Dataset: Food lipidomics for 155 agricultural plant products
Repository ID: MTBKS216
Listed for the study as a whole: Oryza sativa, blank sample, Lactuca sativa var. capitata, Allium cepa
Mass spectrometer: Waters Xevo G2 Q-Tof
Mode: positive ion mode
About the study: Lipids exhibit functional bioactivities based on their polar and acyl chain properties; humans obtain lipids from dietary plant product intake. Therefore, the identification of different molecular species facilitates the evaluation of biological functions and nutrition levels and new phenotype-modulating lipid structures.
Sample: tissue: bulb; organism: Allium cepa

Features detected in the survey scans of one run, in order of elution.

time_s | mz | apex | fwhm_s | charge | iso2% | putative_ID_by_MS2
285 | 775.605 | 2.2e3 | 14 | - | - |
285 | 800.618 | 1.8e3 | 6 | 1 | - |
286 | 608.527 | 3.9e3 | 10 | 1 | - |
287 | 608.521 | 2.2e3 | 7 | 1 | - |
287 | 816.644 | 2.0e3 | 7 | - | - |
287 | 817.659 | 1.7e3 | 4 | - | - |
288 | 337.274 | 1.2e3 | 7 | - | - |
290 | 634.541 | 4.0e4 | 5 | 1 | 9 |
290 | 639.496 | 5.0e3 | 3 | 1 | - |
290 | 617.515 | 3.4e3 | 7 | 1 | - |
290 | 596.517 | 1.7e3 | 7 | - | - |
290 | 675.566 | 1.6e3 | 7 | - | - |
290 | 676.596 | 9.9e2 | 7 | - | - |
293 | 1168.787 | 1.1e3 | 4 | - | - |
293 | 746.576 | 1.1e3 | 6 | 1 | - |
294 | 1169.806 | 1.5e3 | 4 | - | - |
296 | 622.541 | 2.8e3 | 4 | 1 | - |
296 | 772.585 | 1.9e3 | 5 | 1 | - |
296 | 788.617 | 4.1e3 | 9 | - | - |
298 | 391.284 | 1.8e3 | 28 | - | - |
298 | 798.644 | 1.2e3 | 4 | - | - |
300 | 789.620 | 2.6e3 | 12 | - | - |
301 | 814.632 | 3.6e3 | 13 | 1 | 19 |
302 | 663.454 | 3.9e4 | 5 | 1 | 12 | Tris(2,4-di-tert-butylphenyl)phosphate, C42H63O4P [M+H]+
302 | 680.482 | 9.4e3 | 4 | 1 | 9 |
302 | 721.506 | 7.0e3 | 6 | 1 | 21 |
302 | 652.577 | 2.5e3 | 3 | - | - |
303 | 610.540 | 7.9e4 | 5 | 1 | 9 | DG 34:2, C37H68O5 [M+NH4]+
303 | 615.496 | 9.6e3 | 5 | 1 | - |
303 | 313.273 | 7.3e3 | 6 | 1 | - |
303 | 337.273 | 5.0e3 | 6 | 1 | - |
303 | 593.515 | 3.6e3 | 6 | 1 | - |
303 | 651.563 | 3.2e3 | 3 | 1 | - |
303 | 631.472 | 2.8e3 | 6 | 1 | - |
303 | 624.561 | 2.0e3 | 6 | - | - |
303 | 1208.006 | 1.6e3 | 5 | - | - |
303 | 263.238 | 1.3e3 | 5 | - | - |
303 | 1006.744 | 9.7e2 | 4 | - | - |
304 | 575.502 | 4.9e3 | 9 | 1 | 10 |
308 | 641.511 | 5.2e3 | 5 | 1 | - |
